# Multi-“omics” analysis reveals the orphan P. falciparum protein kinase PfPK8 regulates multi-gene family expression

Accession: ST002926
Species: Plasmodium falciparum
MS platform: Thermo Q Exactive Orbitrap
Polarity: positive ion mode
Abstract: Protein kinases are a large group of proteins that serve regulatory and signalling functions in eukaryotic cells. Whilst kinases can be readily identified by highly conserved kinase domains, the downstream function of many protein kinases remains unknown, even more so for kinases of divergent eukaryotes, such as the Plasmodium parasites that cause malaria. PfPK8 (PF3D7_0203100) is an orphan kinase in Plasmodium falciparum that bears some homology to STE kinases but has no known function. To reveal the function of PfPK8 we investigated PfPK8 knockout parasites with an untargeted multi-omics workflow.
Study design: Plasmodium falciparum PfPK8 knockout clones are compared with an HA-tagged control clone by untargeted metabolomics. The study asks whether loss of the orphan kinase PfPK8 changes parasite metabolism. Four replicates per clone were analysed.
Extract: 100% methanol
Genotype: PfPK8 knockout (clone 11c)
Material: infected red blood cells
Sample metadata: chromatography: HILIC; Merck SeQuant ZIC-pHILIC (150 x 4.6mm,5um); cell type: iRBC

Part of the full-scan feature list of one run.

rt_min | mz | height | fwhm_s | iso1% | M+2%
17.69 | 347.229 | 4.3e5 | 14 | 19 | -
17.71 | 210.061 | 1.2e6 | 14 | 6 | -
17.71 | 215.016 | 1.1e6 | 12 | 6 | -
17.71 | 356.076 | 8.1e5 | 12 | 13 | 7
17.72 | 230.990 | 3.0e5 | 14 | - | -
17.76 | 378.058 | 2.0e5 | 12 | - | -
17.76 | 277.731 | 1.1e5 | 33 | - | -
17.77 | 239.128 | 1.2e5 | 49 | - | -
17.77 | 116.011 | 1.1e5 | 10 | - | -
17.80 | 340.202 | 1.6e5 | 5 | - | -
17.80 | 444.031 | 1.4e5 | 12 | - | -
17.82 | 606.084 | 7.1e5 | 12 | 24 | 7
17.82 | 628.065 | 2.1e5 | 13 | - | -
17.84 | 205.118 | 4.3e5 | 11 | 9 | -
17.84 | 319.161 | 2.5e5 | 12 | 20 | -
17.84 | 476.209 | 1.9e5 | 12 | - | -
17.90 | 306.093 | 2.9e5 | 12 | - | -
17.90 | 339.753 | 1.2e5 | 9 | - | -
17.92 | 464.081 | 6.0e5 | 14 | 20 | -
17.94 | 265.180 | 1.4e5 | 408 | - | -
17.99 | 340.303 | 4.2e5 | 5 | 44 | -
17.99 | 340.203 | 2.4e5 | 6 | - | -
17.99 | 453.411 | 1.7e5 | 12 | - | -
18.04 | 242.642 | 8.7e5 | 16 | 31 | -
18.04 | 453.276 | 1.3e5 | 4 | - | -
18.06 | 279.158 | 4.4e5 | 266 | - | -
18.06 | 235.689 | 1.2e5 | 7 | - | -
18.06 | 1054.342 | 1.1e5 | 13 | 53 | -
18.07 | 424.102 | 1.0e6 | 12 | 18 | 7
18.07 | 262.140 | 2.5e5 | 12 | - | -
18.07 | 446.085 | 1.9e5 | 13 | - | -
18.07 | 203.007 | 1.4e5 | 285 | - | -
18.14 | 466.113 | 2.3e5 | 14 | 24 | -
18.17 | 340.327 | 1.1e5 | 7 | - | -
18.21 | 304.161 | 1.1e6 | 12 | 12 | -
18.21 | 276.155 | 4.5e5 | 12 | - | -
18.22 | 337.172 | 3.1e5 | 24 | - | -
18.22 | 340.225 | 2.8e5 | 5 | - | -
18.29 | 340.216 | 4.6e5 | 4 | 40 | -
18.29 | 453.276 | 1.5e5 | 15 | - | -
18.29 | 306.075 | 1.2e5 | 11 | - | -
18.33 | 392.130 | 1.7e5 | 17 | - | -
18.34 | 340.304 | 2.9e5 | 8 | 40 | -
18.34 | 344.975 | 2.0e5 | 11 | - | -
18.36 | 340.328 | 1.1e5 | 7 | - | -
18.40 | 340.020 | 4.2e5 | 12 | 12 | -
18.40 | 340.224 | 3.2e5 | 8 | - | -
18.40 | 378.114 | 1.2e5 | 16 | - | -
18.41 | 340.315 | 2.5e5 | 7 | 39 | -
18.41 | 506.174 | 1.3e5 | 12 | - | -
18.60 | 356.756 | 1.2e5 | 5 | - | -
18.60 | 340.715 | 1.0e5 | 8 | - | -
18.62 | 100.112 | 6.1e5 | 118 | 8 | -
18.67 | 340.204 | 2.6e5 | 5 | - | -
18.79 | 375.223 | 2.2e5 | 12 | 29 | -
18.79 | 452.098 | 1.0e5 | 12 | - | -
18.81 | 188.116 | 4.9e5 | 12 | 17 | -
18.81 | 453.410 | 1.4e5 | 14 | - | -
18.84 | 340.215 | 3.5e5 | 4 | - | -
18.84 | 244.174 | 1.0e5 | 42 | - | -
18.88 | 321.701 | 3.4e5 | 25 | 32 | -
18.92 | 419.315 | 1.3e5 | 366 | 16 | -
18.94 | 642.393 | 1.0e5 | 26 | - | -
18.98 | 302.565 | 1.4e5 | 21 | - | -
19.03 | 453.276 | 1.5e5 | 9 | - | -
19.05 | 340.216 | 4.8e5 | 5 | 39 | -
19.05 | 235.173 | 1.7e5 | 90 | - | -
19.05 | 340.326 | 1.1e5 | 13 | 55 | -
19.08 | 340.204 | 1.8e5 | 12 | 39 | -
19.10 | 340.225 | 2.5e5 | 11 | - | -
19.21 | 340.303 | 4.4e5 | 8 | - | -
19.25 | 142.948 | 1.8e5 | 199 | - | -
19.32 | 340.192 | 1.0e5 | 11 | - | -
19.33 | 340.304 | 4.8e5 | 4 | 44 | -
19.33 | 697.541 | 2.0e5 | 137 | - | -
19.33 | 453.411 | 1.8e5 | 8 | - | -
19.33 | 120.966 | 1.2e5 | 8 | - | -
19.33 | 294.207 | 1.2e5 | 51 | - | -
19.33 | 233.042 | 1.1e5 | 42 | - | -
19.35 | 340.225 | 3.0e5 | 14 | - | -
19.40 | 302.565 | 1.5e5 | 8 | - | -
19.50 | 322.077 | 2.3e5 | 11 | - | -
19.50 | 344.059 | 1.2e5 | 10 | - | -
19.55 | 206.654 | 1.2e5 | 20 | - | -
19.57 | 302.899 | 1.1e5 | 12 | - | -
19.59 | 104.114 | 4.7e5 | 19 | - | -
19.59 | 234.077 | 1.3e5 | 121 | - | -
19.64 | 205.068 | 2.6e5 | 243 | - | -
19.65 | 104.100 | 6.3e5 | 12 | - | -
19.65 | 104.116 | 5.0e5 | 13 | - | -
19.65 | 206.152 | 4.8e5 | 19 | - | -
19.65 | 105.104 | 1.2e5 | 11 | - | -
19.65 | 128.953 | 1.1e5 | 89 | - | -
19.67 | 104.096 | 1.9e5 | 7 | - | -
19.67 | 334.259 | 1.1e5 | 5 | - | -
19.69 | 412.304 | 1.3e5 | 25 | - | -
19.71 | 351.250 | 1.4e5 | 7 | - | -
19.75 | 104.113 | 3.6e5 | 6 | - | -
19.75 | 277.731 | 1.3e5 | 10 | - | -
19.77 | 340.216 | 4.9e5 | 11 | 41 | -
